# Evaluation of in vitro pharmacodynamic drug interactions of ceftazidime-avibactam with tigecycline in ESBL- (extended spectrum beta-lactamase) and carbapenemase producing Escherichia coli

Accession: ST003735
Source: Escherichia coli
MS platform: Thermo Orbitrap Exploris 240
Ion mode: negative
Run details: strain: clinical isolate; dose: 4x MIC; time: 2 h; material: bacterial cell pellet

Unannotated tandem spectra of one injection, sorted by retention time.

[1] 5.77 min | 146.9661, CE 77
61.9885[100%],45.9935[4%]

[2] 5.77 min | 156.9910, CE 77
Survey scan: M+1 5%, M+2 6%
59.0139[100%],112.9224[7%],102.0115[5%]

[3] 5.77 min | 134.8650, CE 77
134.8656[100%],63.4951[2%],41.6116[2%],123.5705[2%],51.6642[2%],51.1033[2%],41.8295[2%]

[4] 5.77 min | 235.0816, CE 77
137.1049[100%],59.0139[99%],58.2306[19%],79.2676[14%]

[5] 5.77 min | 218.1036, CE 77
59.0141[100%],88.0405[94%],146.0826[89%],136.1008[40%]

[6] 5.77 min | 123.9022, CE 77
123.9022[100%],60.1026[8%]

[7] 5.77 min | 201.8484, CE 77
61.9884[100%],59.0139[94%],60.0174[15%],168.8969[6%]

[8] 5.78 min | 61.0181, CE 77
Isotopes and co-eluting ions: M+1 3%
61.0181[100%]

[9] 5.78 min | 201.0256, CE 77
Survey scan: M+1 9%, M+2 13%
59.0139[100%],157.0357[7%],201.0262[5%]

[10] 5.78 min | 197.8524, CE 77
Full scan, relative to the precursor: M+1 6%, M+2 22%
61.9884[100%],45.9936[3%]

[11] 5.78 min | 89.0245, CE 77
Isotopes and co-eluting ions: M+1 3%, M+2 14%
89.0246[100%],43.0191[34%]

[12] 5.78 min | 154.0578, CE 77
47.9995[100%],71.8012[11%],123.8206[11%],54.1437[10%],53.5546[9%]

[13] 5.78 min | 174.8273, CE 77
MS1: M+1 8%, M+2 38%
174.8284[100%],59.0139[23%],87.1193[13%],101.8258[12%],58.6400[12%],67.7753[11%],43.7289[11%],128.6542[11%],41.2831[11%],109.2073[11%]

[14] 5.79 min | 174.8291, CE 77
174.8286[100%],59.6026[11%],98.3369[11%],140.6172[9%],80.8444[8%]

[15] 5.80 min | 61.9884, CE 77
61.9885[100%],45.9935[7%]

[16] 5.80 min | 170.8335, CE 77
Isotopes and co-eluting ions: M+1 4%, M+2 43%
170.8336[100%],47.4024[4%],70.7913[4%],72.6937[4%],139.8024[4%],65.2701[4%]

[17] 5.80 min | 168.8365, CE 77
168.8365[100%],104.7573[4%],93.3099[4%],113.4300[4%],65.3054[4%],43.5830[3%]

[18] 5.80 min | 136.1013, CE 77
136.1006[100%],94.5254[9%],73.7483[8%],91.6739[7%],117.5755[7%],111.2731[6%]

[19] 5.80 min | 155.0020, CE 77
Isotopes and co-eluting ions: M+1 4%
79.9677[100%],53.9081[99%],76.2415[96%],59.7188[96%],46.5679[94%]

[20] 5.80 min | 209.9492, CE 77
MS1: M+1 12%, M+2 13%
61.9885[100%],209.9500[10%],140.0220[9%],49.1164[8%],97.4614[8%],125.2307[8%]

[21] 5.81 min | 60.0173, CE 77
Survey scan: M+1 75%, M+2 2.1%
60.0173[100%]

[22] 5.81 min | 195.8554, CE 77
61.9884[100%]

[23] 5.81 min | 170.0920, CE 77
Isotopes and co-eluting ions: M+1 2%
153.0656[100%],170.0922[60%],72.0093[30%],109.0757[12%],107.0217[6%]

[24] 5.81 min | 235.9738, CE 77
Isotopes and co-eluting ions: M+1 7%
59.0139[100%],51.0319[8%],129.1280[7%],117.9235[7%],89.8741[7%],198.9081[7%]

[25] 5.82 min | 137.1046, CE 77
137.1047[100%],136.8629[4%],137.0831[1%],137.1321[1%],137.0769[1%],137.1275[1%],137.1484[1%]

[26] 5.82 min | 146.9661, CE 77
61.9884[100%],45.9935[4%]

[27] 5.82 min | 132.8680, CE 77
132.8680[100%],44.0814[2%],99.8248[2%],71.1629[2%],47.9067[2%]

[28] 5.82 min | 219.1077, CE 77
137.1050[100%],59.0140[13%],56.6422[10%]

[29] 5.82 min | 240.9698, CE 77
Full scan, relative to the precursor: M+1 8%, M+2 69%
59.0139[100%],223.2590[10%],227.7988[9%],128.8259[8%]

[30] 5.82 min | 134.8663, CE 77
134.8656[100%],97.9180[2%],88.3216[2%],50.5390[2%]

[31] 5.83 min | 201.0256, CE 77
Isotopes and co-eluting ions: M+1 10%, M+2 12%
59.0139[100%],201.0257[8%],157.0358[7%]

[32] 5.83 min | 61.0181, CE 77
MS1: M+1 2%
61.0181[100%],59.9205[1%]

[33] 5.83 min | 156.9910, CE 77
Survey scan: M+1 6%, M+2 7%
59.0139[100%],112.9229[6%],77.8903[5%]

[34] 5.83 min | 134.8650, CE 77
134.8655[100%],123.9682[2%],43.9536[2%]

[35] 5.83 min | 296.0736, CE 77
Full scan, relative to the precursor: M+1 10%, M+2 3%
61.9884[100%],123.9712[19%],289.7732[15%],50.9419[14%],101.0154[13%]

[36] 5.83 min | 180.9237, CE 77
83.0253[100%],155.5475[22%],63.2565[20%],58.9544[19%],109.4819[17%],145.3484[17%],43.3997[17%],147.6990[17%],109.5642[16%],42.5421[15%]

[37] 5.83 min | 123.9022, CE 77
123.9023[100%],59.6752[7%],120.8072[6%],56.2514[6%],54.3851[6%],47.5942[5%]

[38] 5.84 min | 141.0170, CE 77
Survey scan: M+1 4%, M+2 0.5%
59.0139[100%]

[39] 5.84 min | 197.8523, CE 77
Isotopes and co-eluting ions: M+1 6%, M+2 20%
61.9884[100%],197.8519[5%]

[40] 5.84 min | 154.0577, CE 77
47.9995[100%],42.1810[9%],41.2618[8%],101.8039[7%],63.3084[7%],44.0365[7%]

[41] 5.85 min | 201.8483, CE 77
59.0139[100%],61.9884[47%],60.0174[13%],158.0392[7%]

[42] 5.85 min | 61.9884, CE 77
61.9885[100%],45.9935[7%]

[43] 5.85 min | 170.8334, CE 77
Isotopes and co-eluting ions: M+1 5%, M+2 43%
170.8335[100%],64.1962[8%],82.7251[8%],134.3870[7%],50.4261[7%],86.5932[7%],104.4224[7%],61.4246[7%],47.4588[6%],63.5126[6%]

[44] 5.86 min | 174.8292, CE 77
174.8287[100%],71.0531[25%],165.9208[23%],85.9956[23%],166.0040[20%]

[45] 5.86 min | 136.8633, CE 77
136.8630[100%],46.0017[15%],90.0956[7%]

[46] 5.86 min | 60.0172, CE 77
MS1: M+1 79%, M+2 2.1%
60.0173[100%]

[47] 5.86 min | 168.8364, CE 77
168.8365[100%],79.7875[13%],40.8316[12%],114.0004[12%],56.6945[12%],53.1975[11%],124.5257[11%],92.6168[11%]

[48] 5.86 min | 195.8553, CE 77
61.9885[100%],94.8185[6%],72.7061[6%],45.6417[6%],115.9700[5%]

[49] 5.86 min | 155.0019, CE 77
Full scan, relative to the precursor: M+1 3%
70.5210[100%],59.2994[98%],100.6705[94%],80.5900[92%]

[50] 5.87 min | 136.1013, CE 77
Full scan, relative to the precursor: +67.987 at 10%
136.1010[100%],112.0853[10%],47.6593[10%],47.6562[9%],44.5783[9%]

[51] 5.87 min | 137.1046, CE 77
137.1047[100%],90.0959[1%]

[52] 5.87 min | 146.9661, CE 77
61.9884[100%],45.9934[4%]

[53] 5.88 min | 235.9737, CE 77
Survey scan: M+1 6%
59.0139[100%],121.4019[7%],79.1321[6%],163.4910[6%],64.0585[6%],126.8000[6%],114.5062[6%]

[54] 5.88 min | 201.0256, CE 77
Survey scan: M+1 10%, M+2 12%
59.0139[100%],201.0258[8%],157.0356[6%]

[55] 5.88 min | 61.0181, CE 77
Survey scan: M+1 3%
61.0182[100%],40.0374[1%]

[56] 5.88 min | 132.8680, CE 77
132.8681[100%],47.0322[2%],51.0283[2%],70.0028[2%]

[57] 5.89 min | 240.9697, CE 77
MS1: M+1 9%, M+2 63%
59.0138[100%],96.9909[10%]

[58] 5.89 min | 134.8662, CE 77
134.8655[100%],73.1751[2%],64.1755[2%],53.9196[2%],43.3598[2%]

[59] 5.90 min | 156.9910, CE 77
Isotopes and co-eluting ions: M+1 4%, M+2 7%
59.0139[100%],154.1278[6%],91.3210[6%],78.8410[5%],113.6796[5%],41.8281[5%],125.1406[5%],52.2224[5%],90.6119[5%],52.7376[5%]

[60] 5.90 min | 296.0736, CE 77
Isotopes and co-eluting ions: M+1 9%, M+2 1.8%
61.9884[100%],116.5371[11%],118.0743[11%],65.0559[10%],101.2500[10%],69.5522[10%]
